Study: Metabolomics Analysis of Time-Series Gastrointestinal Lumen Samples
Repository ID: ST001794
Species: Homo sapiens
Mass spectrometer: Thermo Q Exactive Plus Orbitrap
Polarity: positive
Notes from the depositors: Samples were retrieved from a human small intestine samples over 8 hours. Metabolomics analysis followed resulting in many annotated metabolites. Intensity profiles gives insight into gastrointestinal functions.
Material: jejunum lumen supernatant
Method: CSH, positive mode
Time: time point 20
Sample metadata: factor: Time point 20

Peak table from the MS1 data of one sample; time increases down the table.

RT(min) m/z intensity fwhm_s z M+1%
8.75 285.2914 8.8e4 4 - -
8.76 200.9530 9.8e4 7 - -
8.76 180.1603 1.3e5 10 - -
8.76 238.0685 9.7e4 7 - -
8.76 233.1230 9.3e4 9 - -
8.77 140.9978 1.4e5 13 - -
8.78 196.1666 3.9e5 5 - -
8.79 142.1597 1.1e5 8 - -
8.79 401.3754 1.1e5 5 - -
8.79 232.1150 9.3e4 10 - -
8.79 682.8085 8.8e4 21 - -
8.79 142.0043 3.5e5 3 - -
8.79 385.3805 1.2e5 18 - -
8.79 319.2453 1.1e5 10 - -
8.80 359.3286 9.9e4 4 - -
8.81 125.9867 1.3e5 2 - -
8.81 360.3251 1.1e5 2 - -
8.81 268.2281 9.2e4 4 - -
8.82 160.0317 1.3e5 2 - -
8.82 214.0366 4.5e5 1 - -
8.82 181.1705 1.2e5 2 - -
8.82 663.4569 8.8e4 4 - -
8.83 198.1965 1.3e5 2 - -
8.85 214.1443 4.3e5 6 - -
8.85 186.0450 9.0e4 3 - -
8.87 350.2316 1.1e5 5 - -
8.87 196.2195 1.0e5 3 - -
8.87 145.0177 9.9e4 2 - -
8.88 198.1776 3.3e5 73 - -
8.88 178.1234 1.1e5 4 - -
8.88 130.1653 9.1e4 3 - -
8.88 196.1622 1.7e5 22 - -
8.88 236.1686 1.6e5 15 - -
8.88 397.3805 1.3e5 8 - -
8.88 196.1195 1.1e5 2 - -
8.89 334.2367 2.1e5 28 - -
8.89 199.1814 1.0e5 5 - -
8.90 196.1809 1.6e5 2 - -
8.92 920.3154 1.0e5 2 1 90
8.92 399.3963 9.8e4 2 - -
8.92 804.5504 3.9e5 74 - -
8.92 312.2548 1.0e5 8 - -
8.93 321.2610 1.4e5 7 - -
8.95 548.8309 1.2e5 4 - -
8.95 760.8250 1.1e5 7 - -
8.97 214.9572 1.7e5 8 - -
8.97 213.2291 1.7e5 5 - -
8.98 158.0199 1.1e5 5 - -
8.98 644.8508 1.0e5 7 - -
8.98 157.0842 9.5e4 2 - -
8.99 279.2334 1.0e5 4 - -
8.99 534.4538 9.5e4 11 - -
9.00 196.1809 1.5e5 9 - -
9.00 602.8625 1.4e5 3 - -
9.00 228.2336 8.8e4 10 - -
9.01 214.1241 1.5e5 4 - -
9.01 142.0043 4.0e5 14 - -
9.01 214.1096 3.4e5 19 - -
9.02 352.2475 1.6e5 5 - -
9.02 167.0348 9.7e4 12 - -
9.03 1054.3015 1.0e5 2 1 97
9.03 557.8821 1.0e5 3 - -
9.04 533.5286 1.9e5 5 1 25
9.04 196.1622 1.4e5 10 - -
9.04 161.0075 9.0e4 13 - -
9.04 155.1549 9.2e4 14 - -
9.04 482.8590 8.8e4 4 - -
9.04 238.0686 8.8e4 6 - -
9.06 125.1079 5.2e5 40 - -
9.06 214.0679 2.8e5 15 - -
9.06 159.0273 1.8e5 21 - -
9.06 717.6032 9.7e4 5 - -
9.06 708.8257 9.5e4 5 - -
9.07 214.1165 1.6e5 9 - -
9.07 626.3508 1.3e5 5 - -
9.07 431.2403 1.1e5 3 - -
9.07 140.9979 1.1e5 11 - -
9.07 232.1149 1.1e5 4 - -
9.07 157.9911 9.4e4 9 - -
9.08 218.0853 1.6e5 15 - -
9.09 195.1865 1.5e5 17 - -
9.09 196.2209 1.1e5 15 - -
9.09 198.2372 9.8e4 4 - -
9.10 258.1508 2.4e5 220 - -
9.10 209.2021 1.7e5 19 - -
9.10 140.9977 1.2e5 6 - -
9.11 152.1441 9.2e4 8 - -
9.11 241.2230 1.0e5 36 - -
9.11 160.0317 9.1e4 13 - -
9.11 198.1348 8.7e4 10 - -
9.12 142.0043 3.7e5 5 - -
9.12 302.1417 1.1e5 3 - -
9.13 158.0353 1.3e5 16 - -
9.13 256.0473 1.1e5 5 - -
9.14 198.1968 1.4e5 5 - -
9.14 346.8820 1.1e5 3 - -
9.14 431.9187 8.8e4 7 - -
9.14 854.8307 9.0e4 9 - -
9.15 210.0592 1.7e5 3 - -
9.15 284.9114 1.4e5 10 - -
9.15 776.8141 9.3e4 4 - -
9.16 196.1603 1.5e5 16 - -
9.16 140.0688 1.0e5 4 - -
9.16 456.8579 1.4e5 2 - -
9.16 197.1682 1.4e5 18 - -
9.16 230.1414 1.1e5 6 - -
9.16 360.3251 1.0e5 4 - -
9.17 478.8457 1.3e5 6 - -
9.18 214.0745 4.5e5 8 - -
9.18 214.0679 2.2e5 8 - -
9.18 159.0273 1.3e5 10 - -
9.18 140.9978 1.1e5 6 - -
9.19 196.1808 1.7e5 20 - -
9.20 142.0043 4.5e5 12 - -
9.20 215.1056 1.2e5 5 - -
9.20 149.0603 9.6e4 11 - -
9.20 157.9912 9.6e4 13 - -
9.20 199.1814 9.3e4 6 - -
9.20 215.0358 9.0e4 36 - -
9.23 469.3307 1.8e5 18 - -
9.23 414.8700 1.0e5 4 - -
9.23 196.1194 9.9e4 15 - -
9.23 196.1824 1.6e5 4 - -
9.23 214.0380 1.6e5 2 - -
9.23 214.0645 1.5e5 7 - -
9.24 448.3520 1.2e5 3 - -
9.25 214.1170 1.1e5 3 - -
9.26 198.1968 1.4e5 3 - -
9.26 257.1693 9.3e4 32 - -
9.27 196.1595 1.5e5 5 - -
9.27 140.9978 9.5e4 2 - -
9.29 196.1623 1.4e5 13 - -
9.29 158.0199 1.3e5 10 - -
9.30 492.8861 8.7e4 23 - -
9.32 805.5530 1.3e5 2 - -
9.32 532.8601 1.0e5 12 - -
9.32 223.2175 9.6e4 4 - -
9.32 283.2834 9.0e4 11 - -
9.32 352.2473 1.4e5 3 - -
9.32 198.1965 1.3e5 5 - -
9.32 321.2610 1.3e5 5 - -
9.32 750.5615 9.7e4 5 - -
9.32 199.1817 9.4e4 20 - -
9.32 196.2216 9.3e4 11 - -
9.33 238.0687 1.1e5 14 - -
9.34 159.0272 1.3e5 7 - -
9.34 140.9978 1.1e5 12 - -
9.34 228.1971 1.1e5 27 - -
9.34 198.2365 9.4e4 22 - -
9.35 214.0748 5.1e5 12 - -
9.36 278.2492 9.6e4 1 - -
9.36 158.0638 9.2e4 12 - -
9.36 214.0643 1.9e5 6 - -
9.36 350.2317 1.0e5 3 - -
9.36 155.1549 9.8e4 7 - -
9.37 214.1131 2.0e5 13 - -
9.38 209.2021 1.6e5 8 - -
9.39 214.9578 1.8e5 8 - -
9.39 213.2283 1.7e5 6 - -
9.39 490.8716 1.3e5 8 - -
9.39 196.1806 1.9e5 9 - -
9.40 142.0043 3.9e5 4 - -
9.40 178.1234 1.1e5 3 - -
9.40 663.4558 9.0e4 3 - -
9.42 231.1307 9.5e4 4 - -
9.42 260.1523 9.1e4 1 - -
9.42 626.3513 1.5e5 3 - -
9.42 462.8753 1.2e5 2 - -
9.43 214.0362 5.7e5 9 - -
9.43 138.0920 9.6e4 3 - -
9.44 281.2683 1.3e5 10 - -
9.45 431.9188 1.1e5 7 - -
9.45 196.2196 1.0e5 14 - -
9.45 802.8144 9.8e4 4 - -
9.45 142.1596 1.1e5 4 - -
9.45 217.0988 9.6e4 15 - -
9.46 196.1603 1.6e5 18 - -
9.46 321.2608 1.3e5 4 - -
9.46 239.1497 9.3e4 6 - -
9.48 142.0044 4.0e5 5 - -
9.48 140.9974 9.8e4 2 - -
9.50 339.3465 9.8e4 2 - -
9.51 159.0272 1.3e5 5 - -
9.51 183.1946 9.7e4 3 - -
9.52 666.8383 1.4e5 10 - -
9.52 626.3512 1.2e5 4 - -
9.52 158.0217 8.9e4 5 - -
9.53 214.1128 1.9e5 6 - -
9.53 138.1283 1.7e5 11 - -
9.53 302.1417 1.2e5 3 - -
9.54 880.7223 4.1e5 5 1 60
9.54 908.7515 2.1e5 5 1 67
9.54 130.1536 1.0e5 7 - -
9.54 901.6505 9.7e4 4 - -
9.55 214.0363 4.6e5 3 - -
9.55 196.1665 3.5e5 3 - -
9.55 492.8860 8.9e4 3 - -
9.55 220.0518 1.6e5 36 - -
9.55 216.0817 1.2e5 3 - -
9.56 160.0317 1.1e5 4 - -
9.57 214.0601 1.3e5 10 - -
9.57 213.1919 1.0e5 3 - -
9.57 196.1191 9.8e4 3 - -
9.58 558.8591 8.7e4 7 - -
9.58 799.7588 5.3e5 4 1 42
9.58 841.8052 3.0e5 5 1 72
9.58 855.8206 3.0e5 4 1 62
9.58 1166.9599 1.5e5 5 1 111
9.58 770.7194 1.0e5 3 - -
9.58 140.9978 9.2e4 8 - -
9.59 775.6752 1.5e5 5 - -
9.59 745.6346 9.6e4 4 - -
9.60 214.1166 1.6e5 5 - -
9.62 291.2443 1.4e5 8 - -
9.62 124.0875 1.1e5 2 - -
9.62 256.0474 9.3e4 33 - -
9.64 172.1340 1.0e5 3 - -
9.64 561.5607 1.3e5 2 - -
9.66 771.6506 1.5e5 5 - -
9.66 602.8616 1.3e5 3 - -
9.66 257.1694 1.0e5 5 - -
9.67 401.3755 1.1e5 4 - -
9.67 268.2281 1.1e5 5 - -
9.68 180.1603 1.4e5 6 - -
9.68 548.8300 9.3e4 5 - -
9.69 195.1866 1.5e5 4 - -
9.69 802.8142 1.1e5 4 - -
9.69 412.8548 1.1e5 2 - -
9.69 682.8092 1.1e5 6 - -
9.69 644.8514 1.0e5 3 - -
9.70 294.2441 1.8e5 40 - -
9.70 481.2559 8.7e4 3 - -
9.70 297.2631 1.6e5 22 - -
9.70 196.1599 1.6e5 14 - -
9.70 381.2995 1.1e5 4 - -
9.70 379.9180 1.0e5 9 - -
9.70 156.1390 9.7e4 5 - -
9.71 524.8459 1.1e5 4 - -
9.71 130.1539 9.7e4 5 - -
9.71 140.9977 8.8e4 2 - -
9.73 214.0714 3.4e5 13 - -
9.73 626.3509 1.6e5 2 - -
9.73 158.0200 1.3e5 9 - -
9.73 252.2332 8.8e4 9 - -
9.74 214.0610 1.6e5 4 - -
9.76 378.2994 1.4e5 2 - -
9.76 792.7107 1.3e5 9 - -
9.76 196.1208 1.1e5 21 - -
9.76 745.6494 1.0e5 6 - -
9.76 759.6496 9.7e4 3 - -
9.76 214.0644 2.1e5 8 - -
9.76 797.6663 1.7e5 5 1 64
9.76 180.1027 1.2e5 5 - -
9.76 140.9978 9.6e4 5 - -
9.79 196.2223 9.3e4 18 - -
9.80 214.1225 1.1e5 4 - -
9.80 366.3745 1.3e5 2 - -
9.81 785.6663 1.8e5 4 - -
9.81 125.9868 1.2e5 5 - -
9.81 760.8238 1.2e5 3 - -
9.81 805.5526 1.1e5 5 - -
9.81 350.2319 1.0e5 9 - -
9.81 481.2556 9.0e4 5 - -
9.82 198.1967 1.4e5 7 - -
9.82 342.8702 1.2e5 5 - -
9.82 1203.3398 9.5e4 4 - -
9.82 712.8379 9.3e4 6 - -
9.83 214.1096 3.4e5 43 - -
9.83 214.1520 2.3e5 10 - -
9.83 546.8332 1.7e5 5 - -
9.83 415.2131 8.8e4 4 - -
9.84 142.9968 3.3e5 216 - -
9.84 196.1810 1.7e5 29 - -
9.84 159.0273 1.5e5 19 - -
9.84 157.9911 9.7e4 18 - -
9.86 352.2474 1.4e5 23 - -
9.86 140.9978 1.1e5 5 - -
9.86 213.1919 1.1e5 6 - -
9.88 138.1283 1.6e5 10 - -
9.88 399.3960 1.5e5 5 - -
9.88 213.2328 1.4e5 3 - -
9.88 666.8382 1.1e5 3 - -
9.88 718.8545 1.3e5 2 - -
9.88 142.1596 1.2e5 4 - -
9.88 901.7286 9.7e4 4 - -
9.88 198.1345 9.4e4 14 - -
9.90 196.1614 1.6e5 20 - -
9.90 196.2198 1.0e5 14 - -
9.91 164.1369 9.8e4 7 - -
9.91 260.0949 9.3e4 6 - -
9.91 214.1178 1.5e5 8 - -
9.92 142.0044 4.2e5 28 - -
9.92 449.1558 1.2e5 8 - -
9.92 220.1683 1.1e5 8 - -
9.93 760.8256 1.2e5 5 - -
9.93 400.9047 1.0e5 7 - -
9.93 257.1693 1.0e5 7 - -
9.95 196.1622 1.2e5 7 - -
9.95 776.8145 9.2e4 14 - -
9.95 159.0272 1.6e5 10 - -
9.95 196.1808 1.5e5 4 - -
9.95 624.8509 1.0e5 2 - -
9.95 854.8314 1.0e5 6 - -
9.95 158.0972 9.3e4 4 - -
9.96 196.1190 1.1e5 8 - -
9.97 198.1967 1.3e5 3 - -
9.97 447.9058 1.1e5 2 - -
9.98 214.9542 1.5e5 3 - -
9.99 806.7256 1.1e5 6 - -
9.99 257.1693 1.0e5 4 - -
10.01 811.6816 1.6e5 8 1 36
10.01 489.8943 9.5e4 3 - -
10.01 292.2271 1.4e5 4 - -
10.01 241.2231 1.2e5 4 - -
10.02 312.2547 9.9e4 4 - -
10.03 217.1056 3.2e5 216 - -
10.03 199.1821 1.1e5 22 - -
10.03 802.8144 9.7e4 3 - -
10.03 155.1549 9.4e4 8 - -
10.04 534.4539 1.1e5 5 - -
10.04 214.0367 4.4e5 8 - -
10.04 214.1130 2.2e5 19 - -
10.04 558.8597 9.6e4 10 - -
10.06 140.9977 1.0e5 6 - -
10.06 260.1524 9.7e4 5 - -
10.07 304.2622 2.1e5 14 - -
10.07 773.6658 1.8e5 5 1 58
10.07 626.3510 1.4e5 13 - -
10.07 768.7109 1.1e5 5 1 41
10.07 837.6975 1.0e5 4 - -
10.08 214.0714 3.1e5 13 - -
10.09 321.2609 1.2e5 4 - -
10.10 142.0043 3.7e5 6 - -
10.10 178.1346 1.4e5 10 - -
10.10 312.2547 1.0e5 4 - -
10.10 223.2173 8.9e4 16 - -
10.10 121.0289 1.0e5 5 - -
10.12 243.9426 1.4e5 8 - -
10.13 164.1370 1.1e5 9 - -
10.13 750.7960 9.4e4 16 - -
10.13 130.1539 9.4e4 5 - -
10.13 350.2556 1.5e5 4 - -
10.13 159.0272 1.3e5 7 - -
10.13 284.2790 9.2e4 3 - -
10.14 180.1602 1.4e5 4 - -
10.14 379.9183 1.0e5 4 - -
10.15 799.6822 3.1e5 8 1 57
10.15 794.7264 1.8e5 8 1 64
10.15 214.0644 1.7e5 6 - -
10.15 815.6561 9.9e4 5 - -
10.16 142.0044 3.7e5 5 - -
10.16 734.8262 1.3e5 3 - -
10.16 214.0611 1.1e5 4 - -
10.16 214.0712 2.9e5 8 - -
10.16 140.9978 1.1e5 7 - -
10.16 157.0841 1.0e5 13 - -
10.17 187.1270 9.8e4 5 - -
10.18 159.0272 1.1e5 4 - -
10.18 158.0641 9.3e4 13 - -
10.19 702.8657 1.7e5 10 - -
10.19 782.7256 9.5e4 11 - -
10.19 532.8597 9.0e4 9 - -
10.19 854.8301 1.3e5 6 - -
10.19 342.8700 1.2e5 2 - -
10.20 666.8383 1.3e5 4 - -
10.20 158.0971 9.5e4 2 - -
10.21 241.2230 1.2e5 4 - -
10.21 132.1388 1.2e5 5 - -
10.21 275.2787 1.0e5 4 - -
10.22 825.6976 2.8e5 8 1 59
10.22 786.8426 1.4e5 2 - -
10.22 644.8505 9.5e4 12 - -
10.22 820.7413 1.5e5 5 1 77
10.22 787.6813 1.5e5 6 1 37
10.22 214.1216 1.1e5 5 - -
10.22 199.1836 9.7e4 4 - -
10.23 196.1808 1.7e5 4 - -
10.23 170.0276 9.4e4 8 - -
10.24 844.8005 1.1e5 3 - -
10.24 363.9313 9.7e4 7 - -
10.24 492.8860 9.4e4 7 - -
10.25 196.1589 1.7e5 2 - -
10.25 352.2473 1.5e5 6 - -
10.25 180.1027 1.3e5 4 - -
10.25 158.0200 1.2e5 5 - -
10.25 310.2389 9.6e4 5 - -
10.25 415.2742 4.7e5 173 - -
10.25 877.7284 1.6e5 2 1 58
10.25 903.7438 1.4e5 4 1 89
10.25 159.0271 1.3e5 3 - -
10.25 278.2493 1.0e5 31 - -
10.25 481.4000 9.7e4 5 - -
10.25 841.6712 8.9e4 8 - -
10.26 214.9574 1.8e5 13 - -
10.26 256.0473 1.0e5 11 - -
10.26 592.8337 9.4e4 6 - -
10.27 228.2335 9.4e4 5 - -
10.27 130.1868 8.9e4 6 - -
10.28 614.8204 1.0e5 4 - -
10.28 161.0075 9.8e4 6 - -
